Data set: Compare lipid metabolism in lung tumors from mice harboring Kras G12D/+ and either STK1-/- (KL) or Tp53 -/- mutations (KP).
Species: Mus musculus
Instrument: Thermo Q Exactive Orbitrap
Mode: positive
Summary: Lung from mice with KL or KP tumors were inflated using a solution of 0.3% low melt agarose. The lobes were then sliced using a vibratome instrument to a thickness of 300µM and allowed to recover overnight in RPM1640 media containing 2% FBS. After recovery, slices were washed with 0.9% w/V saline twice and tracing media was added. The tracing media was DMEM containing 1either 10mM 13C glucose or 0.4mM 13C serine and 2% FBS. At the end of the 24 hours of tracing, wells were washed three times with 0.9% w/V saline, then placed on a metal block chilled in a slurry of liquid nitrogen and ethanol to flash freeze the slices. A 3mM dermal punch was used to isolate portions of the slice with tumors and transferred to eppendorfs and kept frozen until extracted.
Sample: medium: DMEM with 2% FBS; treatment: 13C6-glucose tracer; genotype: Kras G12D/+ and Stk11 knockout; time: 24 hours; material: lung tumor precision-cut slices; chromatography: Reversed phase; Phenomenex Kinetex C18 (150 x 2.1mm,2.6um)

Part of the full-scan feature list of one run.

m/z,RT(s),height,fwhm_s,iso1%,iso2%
735.599,796,3.4e6,5,38,27
1074.773,796,3.2e6,5,60,26
689.582,796,2.7e6,7,47,24
785.617,796,1.2e6,5,-,-
632.597,796,7.9e5,6,46,-
648.556,796,7.3e5,4,-,-
719.613,796,6.2e5,6,-,-
893.672,797,1.8e6,5,57,33
1277.353,797,1.1e6,9,123,83
846.636,798,2.1e6,8,-,-
686.571,798,5.9e6,9,41,12
782.606,798,5.0e6,10,48,21
801.685,798,3.4e6,6,46,18
850.667,798,1.9e6,6,68,-
801.714,798,1.9e6,5,52,93
805.729,798,1.6e6,5,-,-
807.737,798,9.2e5,6,53,60
797.701,798,8.1e5,7,47,-
718.609,798,7.8e5,7,-,-
826.625,798,7.1e5,14,-,-
792.669,799,1.2e6,5,67,-
799.710,799,1.2e6,5,77,-
648.629,799,7.7e5,4,34,-
795.695,799,7.3e5,6,-,-
748.585,799,7.0e5,8,-,-
819.773,799,6.8e5,4,-,-
798.690,799,2.2e6,5,42,18
1574.330,799,1.5e6,4,98,58
672.555,799,1.1e6,11,61,-
1561.298,799,1.0e6,4,72,42
630.617,799,8.0e5,5,-,-
771.637,800,4.6e6,6,45,16
1587.312,800,1.9e6,5,95,39
1637.333,800,7.0e5,5,91,-
576.570,801,1.7e6,5,-,-
830.605,801,1.7e6,6,54,24
1543.250,801,6.5e5,7,68,-
630.545,801,2.1e6,11,46,-
824.720,801,1.3e6,7,-,-
528.506,801,1.1e6,5,-,-
1679.340,801,8.1e5,7,-,-
1625.347,801,7.3e5,5,-,-
827.730,802,4.1e6,8,50,92
831.743,802,2.9e6,15,40,-
851.639,802,2.6e6,15,64,-
594.581,802,1.8e6,7,50,-
1635.420,802,1.3e6,4,91,49
1637.850,802,8.7e5,4,-,-
1545.228,802,7.7e5,5,-,-
1231.515,802,7.5e5,7,-,-
844.722,802,6.1e5,9,-,-
825.723,802,3.3e6,9,64,-
782.596,802,1.2e6,3,-,-
1648.342,802,1.2e6,6,99,61
577.574,802,8.0e5,7,-,-
669.544,802,7.7e5,8,-,-
1593.267,802,7.7e5,8,131,63
821.710,803,2.3e6,16,-,-
846.704,803,7.2e5,6,-,-
1680.341,803,7.0e5,7,-,-
1547.244,803,1.1e6,9,113,61
1624.343,803,8.2e5,4,-,-
1603.305,803,7.7e5,7,116,85
823.715,804,2.1e6,9,-,-
793.643,804,2.0e6,8,79,51
753.562,804,7.7e5,4,-,-
618.545,804,4.5e6,7,39,9
1026.774,804,1.6e6,5,54,-
1242.506,804,6.2e5,5,-,-
790.632,805,6.9e6,8,44,18
848.651,805,4.4e6,8,60,-
837.671,805,4.3e6,17,-,-
824.614,805,3.9e6,6,54,-
870.674,805,1.4e6,14,77,-
608.624,806,8.2e5,4,-,-
792.588,806,8.0e5,16,-,-
834.600,806,7.4e5,5,-,-
794.605,806,7.2e5,5,58,-
765.608,806,6.1e5,7,-,-
756.589,806,3.3e6,9,50,-
644.561,806,8.8e5,6,-,-
649.559,806,6.3e5,5,-,-
869.673,807,3.0e6,7,-,-
626.634,807,1.1e6,6,-,-
649.623,807,1.1e6,4,-,-
871.679,807,1.1e6,5,58,55
594.545,807,7.1e5,6,-,-
808.612,807,6.9e5,6,-,-
777.648,807,6.2e5,5,-,-
806.607,807,5.0e6,7,-,-
874.668,807,2.4e6,7,63,-
588.577,807,6.2e5,6,-,-
1158.057,807,6.1e5,4,-,-
560.533,808,6.3e6,5,-,-
594.567,808,2.7e6,5,-,-
649.608,808,1.6e6,5,41,-
584.564,808,1.6e6,5,43,-
654.563,808,1.3e6,6,55,-
616.579,808,8.4e5,6,-,-
621.657,808,7.9e5,4,-,-
605.604,808,7.0e6,5,37,-
575.583,808,7.0e6,5,-,-
609.617,808,6.7e6,5,61,-
617.644,808,6.3e6,5,25,-
572.573,808,6.0e6,5,-,-
559.530,808,4.1e6,5,-,-
584.614,808,3.4e6,6,14,-
608.614,808,2.7e6,5,-,-
619.651,808,2.7e6,6,-,-
607.469,808,2.3e6,5,46,-
614.571,808,2.2e6,5,40,-
593.563,808,2.1e6,5,-,-
606.546,808,1.7e6,6,45,-
608.552,808,1.6e6,4,-,-
838.677,808,1.2e6,14,45,-
596.604,808,1.0e6,6,-,-
595.601,808,6.3e5,5,-,-
1188.094,808,6.2e5,4,95,82
592.590,808,6.1e5,5,-,-
561.536,809,6.0e6,5,-,-
598.580,809,5.8e6,5,-,-
573.577,809,4.7e6,4,-,-
595.570,809,4.5e6,5,-,-
782.606,809,4.5e6,8,51,16
607.610,809,3.9e6,5,-,-
558.526,809,3.9e6,5,-,-
596.573,809,3.7e6,5,-,-
807.610,809,2.5e6,6,-,-
1163.012,809,2.2e6,4,72,34
1160.002,809,1.4e6,4,79,44
604.539,809,1.1e6,9,53,-
834.754,809,1.0e6,8,-,-
1166.021,809,9.9e5,5,56,-
583.561,809,8.2e5,6,-,-
789.547,809,7.4e5,9,-,-
610.559,809,6.7e5,5,-,-
646.598,809,6.4e5,5,-,-
819.703,810,6.5e6,15,48,-
774.600,810,3.5e6,8,46,-
624.555,810,1.7e6,6,44,-
610.479,810,1.5e6,6,46,-
758.604,810,1.2e6,4,53,-
835.759,810,1.1e6,16,56,-
618.586,810,9.2e5,5,50,-
598.611,810,9.0e5,6,-,-
725.530,810,8.9e5,20,-,-
785.577,810,7.8e5,5,-,-
627.565,810,7.7e5,5,-,-
876.673,810,6.2e5,5,-,-
521.533,810,1.1e6,3,-,-
822.714,810,9.5e5,14,-,-
854.661,810,6.8e5,6,46,-
527.503,811,6.3e6,6,41,11
544.530,811,4.5e6,5,40,-
644.550,811,4.0e6,5,-,-
728.396,811,6.6e5,3,-,-
549.487,811,2.0e6,7,33,-
833.749,812,1.9e6,15,-,-
763.594,812,1.7e6,6,-,-
744.589,812,1.4e6,6,57,-
807.574,812,1.2e6,24,38,-
821.664,812,3.1e6,10,55,-
645.543,812,1.1e6,5,42,-
1629.323,812,9.1e5,6,102,67
819.657,813,6.6e6,9,-,-
859.726,813,1.3e6,12,-,-
730.351,813,1.2e6,5,28,-
800.653,813,6.4e6,13,49,15
974.750,813,4.7e6,5,59,25
568.530,813,2.8e6,5,39,-
838.630,813,1.9e6,10,-,-
844.643,813,9.9e5,9,53,-
830.709,814,1.6e6,4,52,-
787.606,814,1.4e6,14,-,-
1050.773,814,1.4e6,5,74,-
836.726,814,1.3e6,5,59,38
893.681,814,6.7e5,7,-,-
624.609,814,6.5e5,11,-,-
850.667,814,6.7e6,7,50,16
820.660,814,4.4e6,10,-,-
835.715,814,8.6e5,6,-,-
579.582,814,8.1e5,5,-,-
824.769,814,7.2e5,14,-,-
650.644,814,6.8e5,5,64,-
800.616,815,4.1e6,7,52,19
812.697,815,1.0e6,5,-,-
654.544,815,1.8e6,6,49,-
663.474,816,2.4e6,6,58,-
833.710,816,4.2e6,7,51,-
861.681,816,2.0e6,6,57,-
762.528,816,7.7e5,34,-,-
633.485,817,1.7e6,6,43,-
798.681,817,1.1e6,6,64,-
619.578,817,9.1e5,5,-,-
756.551,817,8.6e5,15,-,-
627.606,817,4.0e6,6,-,-
623.593,817,2.2e6,5,62,-
598.604,817,1.7e6,5,-,-
848.614,817,1.6e6,5,76,-
596.582,817,1.6e6,6,-,-
631.620,817,1.5e6,5,-,-
593.572,817,1.5e6,6,-,-
803.730,817,1.2e6,6,73,109
632.562,817,1.0e6,8,-,-
801.723,817,9.1e5,3,59,-
1263.117,817,8.9e5,4,90,73
828.673,817,6.9e5,6,-,-
1316.208,817,6.9e5,4,-,-
620.521,818,5.6e6,6,34,14
596.597,818,4.2e6,6,45,-
684.568,818,2.3e6,5,45,-
591.566,818,1.8e6,5,-,-
712.587,818,1.8e6,8,-,-
705.661,818,1.4e6,6,48,-
1314.201,818,1.4e6,5,-,-
1295.122,818,1.2e6,7,79,37
621.586,818,1.1e6,6,-,-
813.547,818,1.1e6,31,-,-
636.495,818,1.0e6,4,31,-
1026.773,818,9.2e5,7,61,-
670.536,818,7.0e5,6,52,-
634.622,818,6.4e5,5,-,-
598.539,818,4.6e6,6,38,-
793.697,818,3.7e6,7,50,42
590.563,818,2.4e6,5,-,-
610.592,818,1.2e6,8,40,-
660.659,818,8.8e5,5,-,-
622.590,818,8.3e5,6,-,-
1212.034,818,7.6e5,5,65,-
860.729,818,6.7e5,13,-,-
663.575,819,4.0e6,7,37,-
826.668,819,3.8e6,10,60,-
592.569,819,3.5e6,5,-,-
594.576,819,2.7e6,6,35,-
650.625,819,2.2e6,6,41,-
588.556,819,1.6e6,5,-,-
652.633,819,9.3e5,5,40,-
1292.219,819,8.3e5,4,110,42
1215.044,819,7.6e5,4,86,-
809.751,819,6.4e5,6,-,-
648.554,819,1.4e6,5,45,-
1315.204,819,1.3e6,4,-,-
764.521,819,9.6e5,5,34,-
633.560,819,7.4e5,8,-,-
799.718,819,6.1e5,8,68,-
890.662,820,5.8e6,6,57,-
632.615,820,1.3e6,7,48,-
807.744,820,8.1e5,8,-,-
986.756,820,6.3e5,6,84,-
874.631,821,2.0e6,6,64,27
658.653,821,6.4e5,6,-,-
827.739,821,3.5e6,7,51,-
576.506,821,1.6e6,6,-,-
640.623,821,1.3e6,6,54,-
639.475,821,1.2e6,7,-,-
824.615,822,4.3e6,6,51,17
691.526,822,3.4e6,6,59,-
1002.772,822,2.3e6,6,86,26
1076.788,822,2.1e6,6,83,32
834.763,822,8.8e5,6,-,-
694.536,822,6.7e5,6,-,-
669.544,822,4.1e6,6,52,17
823.665,822,2.7e6,8,49,-
823.726,822,2.5e6,7,60,98
918.686,822,1.2e6,6,79,-
672.553,822,1.1e6,5,40,-
835.767,822,9.9e5,6,43,-
829.746,823,3.8e6,7,51,69
831.695,823,1.1e6,8,64,-
652.538,823,1.1e6,6,-,-
853.655,823,8.6e5,5,52,-
700.550,823,7.6e5,7,-,-
702.557,823,6.3e5,6,-,-
707.501,823,6.2e5,6,-,-
705.568,823,1.9e6,6,49,36
833.760,823,1.6e6,7,-,-
805.697,823,7.9e5,9,-,-
583.508,823,7.5e5,5,-,-
622.613,824,3.8e6,6,40,28
704.564,824,1.3e6,5,-,-
829.694,824,7.7e5,4,-,-
749.620,824,6.1e5,4,-,-
916.678,824,5.0e6,8,63,-
1276.044,825,1.7e6,4,71,42
703.560,825,1.5e6,6,-,-
659.610,825,1.2e6,5,-,-
661.616,825,9.6e5,8,-,-
557.456,825,6.5e5,5,-,-
660.558,825,1.3e6,8,49,-
612.534,825,8.3e5,5,-,-
608.598,825,7.6e5,5,51,-
695.572,825,7.5e5,6,66,-
765.612,825,7.0e5,5,-,-
666.639,826,7.0e6,6,45,14
668.560,826,4.9e6,7,47,-
810.682,826,1.9e6,6,31,-
963.761,826,7.7e5,7,-,-
505.425,826,7.1e5,7,-,-
1052.789,826,1.6e6,6,53,-
654.595,826,9.5e5,5,-,-
850.631,827,6.4e6,7,59,22
740.522,827,1.4e6,6,46,-
871.680,827,8.6e5,6,-,-
876.683,827,1.9e6,8,65,19
962.757,827,1.1e6,5,-,-
888.644,827,7.1e5,8,-,-
580.538,828,4.3e6,5,21,-
808.621,828,3.3e6,7,53,19
621.546,828,2.1e6,5,-,-
763.605,828,7.5e5,9,-,-
826.632,829,3.3e6,8,56,17
599.502,829,1.9e6,5,37,-
849.684,829,1.4e6,12,36,24
693.603,829,6.6e5,8,-,-
1028.789,829,2.5e6,6,65,29
864.645,829,1.2e6,10,66,-
914.661,829,7.9e5,8,59,-
648.555,830,3.5e6,5,39,15
670.537,830,2.5e6,6,40,11
895.689,830,2.5e6,8,59,31
712.587,830,1.5e6,6,56,-
654.617,830,1.3e6,6,39,-
674.571,830,9.5e5,8,46,-
772.273,830,2.6e6,5,62,48
683.501,830,1.7e6,5,40,-
837.547,830,9.8e5,56,-,-
694.609,830,7.1e5,5,-,-
672.628,831,2.2e6,6,47,16
872.637,832,8.5e5,68,-,-
630.618,832,3.5e6,10,44,18
846.621,832,1.2e6,52,59,24
676.551,832,1.1e6,6,-,-
641.491,833,2.6e6,6,49,-
653.550,833,2.5e6,10,62,-
679.561,833,9.5e5,6,64,78
633.564,833,8.5e5,6,-,-
678.557,833,7.2e5,6,-,-
852.683,833,2.0e6,18,55,16
675.531,833,1.8e6,6,49,-
613.547,833,8.3e5,6,43,-
600.556,833,7.9e5,7,43,-
875.702,833,6.5e5,7,-,-
568.529,834,9.3e5,7,53,-
731.583,834,8.0e5,7,-,-
659.574,834,2.4e6,6,33,22
646.537,834,2.2e6,6,42,14
565.519,834,1.3e6,7,47,-
624.555,834,8.6e5,12,55,-
738.603,834,6.9e5,15,56,-
828.704,835,6.3e6,16,34,-
758.605,835,3.1e6,7,45,9
621.546,835,2.1e6,5,43,10
652.551,835,1.2e6,6,-,-
659.501,835,1.2e6,6,40,-
873.640,835,6.1e5,32,-,-
657.567,835,4.6e6,7,-,-
841.716,835,2.5e6,7,-,-
656.562,835,2.4e6,9,-,-
664.624,835,7.1e5,6,42,-
541.519,835,6.7e5,5,-,-
655.561,836,3.1e6,7,-,-
523.508,836,1.1e6,6,42,-
843.723,836,7.2e5,7,-,-
658.662,836,1.1e6,5,52,-
670.610,837,4.4e6,6,54,22
942.695,837,1.6e6,7,72,-
656.655,837,1.0e6,5,45,-
634.613,837,5.7e6,6,41,13
616.603,837,4.8e6,6,36,10
652.642,837,4.0e6,5,39,42
850.785,837,3.4e6,16,59,-
660.669,837,1.6e6,5,44,101
800.653,837,1.4e6,9,50,-
664.682,837,1.2e6,6,49,49
617.491,837,8.5e5,5,38,-
776.653,838,2.0e6,9,57,19
876.648,838,1.1e6,6,54,-
518.369,838,6.2e5,249,-,-
691.597,838,2.9e6,6,40,-
693.542,838,1.5e6,6,58,20
692.655,838,9.4e5,6,60,-
830.663,839,1.7e6,10,63,27
840.699,839,3.0e6,6,34,13
671.561,839,2.1e6,6,44,17
714.603,839,1.6e6,8,-,-
632.634,839,1.6e6,5,-,-
615.580,839,1.1e6,8,41,-
717.613,839,7.9e5,7,59,-
834.679,840,4.4e6,5,48,16
800.707,840,3.6e6,6,50,25
794.687,840,5.4e6,6,49,14
658.577,840,2.5e6,5,-,-
705.577,840,8.5e5,5,71,89
784.622,840,8.3e5,9,65,-
664.588,841,4.7e6,6,40,13
612.543,841,3.8e6,5,22,8
773.653,841,3.5e6,6,44,15
715.606,841,8.5e5,7,-,-
704.575,841,6.1e5,6,-,-
667.506,841,4.0e6,5,42,8
